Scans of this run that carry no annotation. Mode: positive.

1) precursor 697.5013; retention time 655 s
# Ion m/z	abundance
697.5037	100
293.2105	16
419.2771	12
694.5250	10
609.4521	8
573.4186	7
695.5077	7
533.4166	6

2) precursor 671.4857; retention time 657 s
# Ion m/z	abundance
671.4876	100
317.2073	17
319.2240	10
555.4056	6
355.2851	6
471.3036	6
583.4312	5
585.4485	5
184.0747	4
600.4227	4
445.2928	3
318.2155	3
584.4457	3
535.4132	3

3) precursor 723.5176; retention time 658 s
# Ion m/z	abundance
723.5184	100
720.5493	16
319.2267	14
445.2923	11
635.4581	8
721.4995	5
721.5415	5
636.4689	5
320.2249	5
264.2669	4
599.4315	4
405.2986	4
407.3137	3
600.4371	3

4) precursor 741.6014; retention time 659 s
# Ion m/z	abundance
741.6008	100
739.5163	30
459.3460	14
437.3611	11
599.4280	9
738.4951	8
335.2140	7
603.5319	6
459.2656	5
226.9523	4
573.4250	4
333.2052	4
461.3707	4
673.5042	4

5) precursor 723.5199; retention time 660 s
# Ion m/z	abundance
723.5165	100
720.5453	43
319.2236	18
721.5490	16
405.3012	9
445.2893	7
447.3102	6
635.4600	6
719.5320	6
337.2310	4
636.4650	4
637.4854	4
446.2940	3
261.2209	3

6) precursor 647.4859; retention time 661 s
# Ion m/z	abundance
647.4858	100
645.4714	26
321.2401	18
531.4029	10
475.3398	8
327.2527	6
293.2069	5
355.2834	5
322.2455	4
532.4077	4
291.1934	4
263.1610	3
155.1428	2
477.3532	2

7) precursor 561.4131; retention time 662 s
# Ion m/z	abundance
561.4131	100
559.5139	15
451.3755	11
257.1735	7
459.3415	6
452.3850	5
279.1579	5
271.1884	5
559.4344	4
473.3672	4

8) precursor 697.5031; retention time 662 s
# Ion m/z	abundance
697.5003	100
317.2068	8
609.4512	8
291.1943	7
293.2047	5
417.2622	5
610.4616	4
694.5275	4
319.2258	4
695.4907	4
611.4614	3
443.2861	2
381.3037	2
237.2210	2

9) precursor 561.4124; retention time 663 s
# Ion m/z	abundance
561.4124	100
451.3759	12
257.1749	10
559.5186	7
473.3649	6
271.1913	5
452.3917	4
279.1525	4
559.4318	3
437.3673	3
423.3503	3
293.1720	2
559.3967	2

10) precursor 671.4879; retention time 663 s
# Ion m/z	abundance
671.4869	100
629.3708	15
289.1783	10
583.4372	10
317.2122	8
355.2802	6
585.4493	6
291.1944	6
415.2426	5
584.4411	5
630.3796	5
319.2211	4
383.3157	4
263.1590	4

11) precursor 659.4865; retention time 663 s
# Ion m/z	abundance
659.4846	100
657.5080	29
319.2256	14
571.4341	11
341.2690	5

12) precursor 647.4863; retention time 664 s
# Ion m/z	abundance
647.4860	100
321.2392	17
559.4340	10
293.2086	7
447.3078	7
645.4697	6
327.2525	5
560.4375	5
322.2436	4
531.4016	4
355.2846	2
419.2791	2
448.3117	2
561.4438	2

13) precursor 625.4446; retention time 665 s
# Ion m/z	abundance
622.0295	100
623.0312	23
540.0085	12
558.0167	6
327.2513	5
477.9907	4
475.9935	4
393.9673	4
455.9894	3
355.2842	3
541.0091	2
521.4628	2
381.2976	2
331.9523	2

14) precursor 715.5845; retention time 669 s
# Ion m/z	abundance
549.4128	100
715.5881	63
550.4176	42
411.3449	16
713.5377	10
327.2540	9
355.2789	9
649.5040	9
335.2209	9
433.3282	7
551.4302	6
713.4965	5
127.1099	5
605.5553	5

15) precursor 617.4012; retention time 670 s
# Ion m/z	abundance
549.4125	100
550.4158	28
540.0074	21
411.3485	9
299.2209	8
327.2549	8
477.9890	7
393.9693	7
475.9896	7
433.3285	6
321.2025	6
558.0157	5
551.4222	5
434.3336	4

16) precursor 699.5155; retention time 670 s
# Ion m/z	abundance
699.5142	100
697.4998	34
549.4128	23
173.0783	10
293.2105	8
550.4180	7
611.4643	5
319.2215	4
419.2704	4
174.0798	3
696.4915	3
609.4556	3
583.4382	3
411.3437	3

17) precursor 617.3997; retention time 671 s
# Ion m/z	abundance
549.4114	100
550.4138	35
540.0051	28
558.0168	16
411.3432	8
415.9743	6
439.3853	6
321.1999	6
299.2205	6
433.3288	6
477.9826	6
551.4219	5
393.9681	5
461.3657	4

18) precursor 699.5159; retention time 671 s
# Ion m/z	abundance
699.5187	100
697.5006	14
549.4119	12
293.2083	8
173.0761	6
419.2756	6
611.4626	5
550.4167	4
407.3146	4
529.3903	3
613.4806	3
612.4681	3
420.2787	2
473.3253	2

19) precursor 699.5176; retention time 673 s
# Ion m/z	abundance
699.5196	100
645.3688	17
549.4147	11
293.2105	10
697.5024	9
611.4709	6
173.0791	6
419.2786	5
294.2141	5
646.3704	4
319.2223	4
612.4620	3
408.3129	3
99.0805	2

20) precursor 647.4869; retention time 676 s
# Ion m/z	abundance
647.4878	100
293.2094	15
576.4277	15
355.2822	14
559.4338	9
645.4614	6
419.2738	6
561.4452	5
560.4479	4
577.4308	4
265.1786	4
356.2865	4
237.1460	3
377.2653	3

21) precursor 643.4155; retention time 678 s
# Ion m/z	abundance
575.4296	100
576.4328	36
293.2086	20
419.2777	14
559.4355	13
465.3857	11
577.4374	11
355.2830	10
293.1747	8
487.3650	6
271.1902	5
391.2454	4
381.2989	4
383.3135	4

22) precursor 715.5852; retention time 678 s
# Ion m/z	abundance
713.4983	100
715.5853	90
331.1873	20
625.4498	13
409.3320	12
605.5482	10
411.3438	8
576.4314	7
648.4808	7
575.4315	6
606.5671	6
431.3046	5
457.2478	5
647.4855	5

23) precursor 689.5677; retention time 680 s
# Ion m/z	abundance
687.5178	100
689.5703	35
686.4373	30
621.4694	24
686.4973	11
622.4765	10
383.3162	7
405.2982	6
279.1906	6
599.4696	5
579.5381	5
623.4708	4
600.4616	4
580.5413	4

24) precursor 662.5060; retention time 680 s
# Ion m/z	abundance
662.5049	100
659.5256	45
293.2099	23
660.5267	21
419.2749	17
369.3024	13
573.4514	12
602.4487	9
279.1930	9
601.4473	9
321.2396	7
405.2600	7
535.4352	6
574.4554	6

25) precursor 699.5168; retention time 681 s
# Ion m/z	abundance
699.5176	100
291.1924	7
319.2227	6
317.2077	6
611.4631	6
613.4855	4
293.2110	4
383.3171	4
417.2603	4
697.4865	3
320.2247	3
419.2789	2
409.3267	2
535.4332	2

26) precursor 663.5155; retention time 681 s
# Ion m/z	abundance
661.5018	100
663.5142	45
660.5262	10
293.2096	8
573.4496	7
279.1927	6
419.2735	5
321.2401	4
405.2594	3
383.3189	3
575.4531	2
369.2992	2
574.4510	2
421.2943	2

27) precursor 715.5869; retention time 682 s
# Ion m/z	abundance
715.5854	100
713.5213	23
605.5527	10
409.3345	9
647.4857	8
627.5343	7
433.3271	7
411.3445	6
431.3107	5
303.1539	4
412.3509	4
648.4857	4
410.3333	3
435.3369	3

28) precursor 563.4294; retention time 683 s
# Ion m/z	abundance
563.4295	100
561.4523	24
561.3978	9
299.2217	8
425.3641	6
310.3063	6
453.3929	5
155.1431	5
369.3003	4
560.5228	4
397.3300	3
426.3693	3
475.3762	3
321.2011	3

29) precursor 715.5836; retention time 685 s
# Ion m/z	abundance
715.5825	100
713.5310	41
563.4264	14
303.1583	11
647.4904	9
411.3572	9
649.4938	8
431.3194	6
433.3326	6
713.6031	6
713.3636	5
173.0828	5
605.5531	5
606.5546	5

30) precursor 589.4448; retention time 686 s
# Ion m/z	abundance
589.4438	100
587.4642	53
587.5427	33
586.4507	27
451.3821	10
423.3453	8
299.2203	7
445.3283	7
285.2436	6
135.1141	5

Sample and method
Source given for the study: food metagenome
MS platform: maXis
Study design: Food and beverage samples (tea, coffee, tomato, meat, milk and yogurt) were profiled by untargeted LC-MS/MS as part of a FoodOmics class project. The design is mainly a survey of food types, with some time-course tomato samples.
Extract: ethanol
Material: cow milk
Method: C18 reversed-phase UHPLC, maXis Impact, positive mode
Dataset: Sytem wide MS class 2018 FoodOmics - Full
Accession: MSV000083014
